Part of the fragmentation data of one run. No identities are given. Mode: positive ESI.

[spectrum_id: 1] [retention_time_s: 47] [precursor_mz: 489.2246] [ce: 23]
(283.907 8)
(392.729 9)
(396.652 9)
(489.225 100)

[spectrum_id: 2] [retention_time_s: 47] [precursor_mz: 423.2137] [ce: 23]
(171.204 9)
(178.788 8)
(199.106 8)
(203.171 8)
(245.245 8)
(406.929 10)
(423.214 100)

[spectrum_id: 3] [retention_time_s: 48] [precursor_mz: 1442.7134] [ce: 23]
(153.785 84)
(164.549 92)
(200.878 90)
(223.429 89)
(246.308 100)
(420.685 82)

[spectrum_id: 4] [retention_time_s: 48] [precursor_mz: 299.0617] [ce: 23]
(57.996 100)
(78.058 97)
(166.113 92)
(296.960 99)

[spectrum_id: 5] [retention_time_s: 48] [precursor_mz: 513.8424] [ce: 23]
(104.052 98)
(232.167 100)
(348.701 90)
(408.785 92)

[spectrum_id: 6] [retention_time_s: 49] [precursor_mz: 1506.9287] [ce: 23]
(206.754 86)
(214.672 100)
(227.234 96)
(228.972 85)
(244.059 90)
(432.480 91)
(765.821 98)

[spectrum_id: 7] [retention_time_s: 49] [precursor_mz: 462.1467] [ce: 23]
(50.005 87)
(55.008 100)
(77.967 99)
(81.997 85)
(120.131 89)
(135.105 88)
(179.879 93)
(182.065 94)
(385.066 89)

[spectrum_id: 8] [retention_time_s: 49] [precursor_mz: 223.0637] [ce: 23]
(66.004 13)
(139.817 14)
(155.883 14)
(223.064 100)

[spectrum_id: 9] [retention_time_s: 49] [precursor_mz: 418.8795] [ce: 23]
(91.053 89)
(204.789 95)
(274.005 88)
(283.213 100)
(380.686 91)

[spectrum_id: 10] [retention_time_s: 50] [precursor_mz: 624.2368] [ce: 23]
(143.853 77)
(182.800 65)
(239.095 100)
(315.721 74)
(372.327 80)
(385.148 73)
(484.374 80)
(557.261 71)

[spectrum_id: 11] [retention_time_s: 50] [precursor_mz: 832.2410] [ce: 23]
(133.146 8)
(221.085 13)
(239.095 15)
(281.051 14)
(299.062 31)
(355.070 100)
(359.028 11)
(403.309 7)
(415.039 10)
(429.089 16)
(750.864 10)
(799.650 8)

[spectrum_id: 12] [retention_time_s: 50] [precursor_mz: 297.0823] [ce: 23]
(88.978 93)
(160.051 76)
(171.020 100)
(180.826 95)

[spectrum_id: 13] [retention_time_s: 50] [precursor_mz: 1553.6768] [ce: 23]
(179.751 71)
(181.960 70)
(268.127 71)
(313.657 71)
(321.105 82)
(621.434 100)
(1084.723 73)
(1336.571 85)

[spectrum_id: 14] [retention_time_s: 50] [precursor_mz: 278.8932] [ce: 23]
(62.905 100)
(70.089 82)
(90.877 97)

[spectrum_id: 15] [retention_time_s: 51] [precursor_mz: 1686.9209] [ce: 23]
(178.060 89)
(295.401 100)
(314.400 86)
(369.160 98)

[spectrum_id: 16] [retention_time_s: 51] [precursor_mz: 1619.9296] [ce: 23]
(819.475 100)

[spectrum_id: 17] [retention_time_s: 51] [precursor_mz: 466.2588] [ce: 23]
(54.925 86)
(74.024 85)
(147.848 98)
(190.828 73)
(222.941 100)
(263.979 92)
(334.837 80)

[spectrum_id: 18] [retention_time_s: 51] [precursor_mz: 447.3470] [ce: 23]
(54.996 61)
(64.977 52)
(66.004 56)
(78.873 59)
(87.963 56)
(98.054 55)
(114.876 59)
(193.170 57)
(298.228 63)
(328.090 58)
(429.146 100)

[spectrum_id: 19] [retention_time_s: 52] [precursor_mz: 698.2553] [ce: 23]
(88.978 49)
(203.143 40)
(239.094 56)
(307.344 41)
(369.122 100)
(395.084 48)
(603.907 45)

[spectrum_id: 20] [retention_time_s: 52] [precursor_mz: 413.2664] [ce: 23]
(79.918 29)
(101.061 27)
(281.230 29)
(413.266 100)

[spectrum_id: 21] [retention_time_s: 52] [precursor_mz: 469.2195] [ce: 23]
(69.898 30)
(92.045 32)
(116.899 34)
(124.151 33)
(309.941 34)
(370.964 33)
(457.989 34)
(469.220 100)

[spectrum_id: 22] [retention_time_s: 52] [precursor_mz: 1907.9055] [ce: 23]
(188.593 71)
(218.225 90)
(222.882 77)
(239.146 75)
(324.984 76)
(587.826 81)
(1164.757 100)
(1192.296 80)

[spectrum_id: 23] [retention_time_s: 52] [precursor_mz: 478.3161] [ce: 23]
(56.983 94)
(60.050 100)
(169.817 80)
(263.988 91)

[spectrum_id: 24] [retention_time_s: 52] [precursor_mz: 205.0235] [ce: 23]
(62.016 11)
(88.978 19)
(110.861 10)
(205.023 100)

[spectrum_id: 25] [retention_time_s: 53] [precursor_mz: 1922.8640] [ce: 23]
(171.990 93)
(173.773 79)
(228.703 88)
(236.556 81)
(265.984 78)
(295.479 74)
(369.889 86)
(455.685 81)
(732.081 100)
(774.687 94)
(800.835 97)

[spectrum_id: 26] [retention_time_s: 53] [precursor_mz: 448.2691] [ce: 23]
(92.894 88)
(128.998 92)
(202.213 89)
(220.818 92)
(335.935 100)
(386.021 87)

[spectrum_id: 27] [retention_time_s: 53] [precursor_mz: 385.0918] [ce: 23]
(105.888 19)
(146.939 15)
(163.116 15)
(221.234 15)
(385.091 100)

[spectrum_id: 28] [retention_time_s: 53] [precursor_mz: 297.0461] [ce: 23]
(61.006 48)
(107.085 45)
(202.065 84)
(263.974 52)
(297.046 100)

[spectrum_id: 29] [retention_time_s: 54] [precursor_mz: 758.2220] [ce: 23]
(149.045 9)
(167.056 10)
(221.085 16)
(225.043 11)
(226.986 4)
(239.095 22)
(281.050 28)
(295.104 6)
(299.062 100)
(341.019 11)
(355.070 46)
(359.029 35)
(367.823 4)
(415.036 39)
(429.089 65)
(475.002 4)
(503.108 52)
(504.114 4)
(521.595 4)
(654.557 4)
(669.371 4)
(680.186 4)
(758.220 6)

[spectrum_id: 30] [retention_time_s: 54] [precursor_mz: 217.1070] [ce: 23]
(105.025 14)
(111.149 16)
(132.850 15)
(139.867 14)
(155.070 38)
(185.047 18)
(203.085 73)
(217.107 100)

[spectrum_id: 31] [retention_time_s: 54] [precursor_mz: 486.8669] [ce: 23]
(67.026 81)
(107.130 87)
(159.027 93)
(191.871 71)
(216.913 89)
(226.998 88)
(272.743 81)
(279.814 100)

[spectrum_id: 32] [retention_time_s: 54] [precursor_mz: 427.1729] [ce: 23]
(55.910 21)
(97.962 20)
(253.753 22)
(332.706 21)
(347.273 23)
(378.744 21)
(389.377 21)
(427.173 100)

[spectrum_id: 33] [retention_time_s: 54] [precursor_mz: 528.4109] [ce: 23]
(191.961 95)
(206.163 90)
(213.878 92)
(221.228 100)
(407.742 97)

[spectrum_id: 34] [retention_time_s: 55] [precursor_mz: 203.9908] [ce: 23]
(91.674 21)
(107.646 20)
(181.548 20)
(203.991 100)

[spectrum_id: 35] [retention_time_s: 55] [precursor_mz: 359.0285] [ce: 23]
(51.420 93)
(56.380 87)
(62.201 80)
(65.869 98)
(87.381 91)
(88.439 82)
(88.834 100)
(119.195 81)
(122.625 79)
(160.942 81)
(169.256 79)
(171.723 78)
(178.733 80)
(195.810 86)
(278.105 88)

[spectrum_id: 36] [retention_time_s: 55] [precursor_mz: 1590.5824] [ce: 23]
(201.904 93)
(445.054 92)
(526.609 80)
(665.150 81)
(1232.216 100)

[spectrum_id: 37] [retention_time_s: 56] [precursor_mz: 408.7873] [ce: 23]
(54.932 37)
(72.895 39)
(129.092 36)
(136.139 44)
(182.016 38)
(210.152 41)
(318.793 100)

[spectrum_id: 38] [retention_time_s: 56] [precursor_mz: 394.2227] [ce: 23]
(56.933 70)
(102.966 82)
(163.164 84)
(320.796 100)
(376.929 79)

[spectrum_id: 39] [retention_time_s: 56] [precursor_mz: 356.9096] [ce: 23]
(73.047 100)
(75.887 65)
(175.154 72)
(310.321 72)

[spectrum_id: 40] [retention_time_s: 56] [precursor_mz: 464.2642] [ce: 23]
(121.951 100)
(176.161 93)
(372.654 79)
(395.967 81)

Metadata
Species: Homo sapiens
Instrument: Thermo Orbitrap Exploris 240
Preparation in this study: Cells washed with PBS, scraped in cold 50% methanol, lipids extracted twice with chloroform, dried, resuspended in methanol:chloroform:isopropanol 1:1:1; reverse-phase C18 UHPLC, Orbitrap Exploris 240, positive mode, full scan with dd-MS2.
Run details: material: cultured fibroblast cells; treatment: HCMV infection (TB40/E-GFP); time: 48 hours post infection; strain: HFF-hTERT fibroblasts
Dataset: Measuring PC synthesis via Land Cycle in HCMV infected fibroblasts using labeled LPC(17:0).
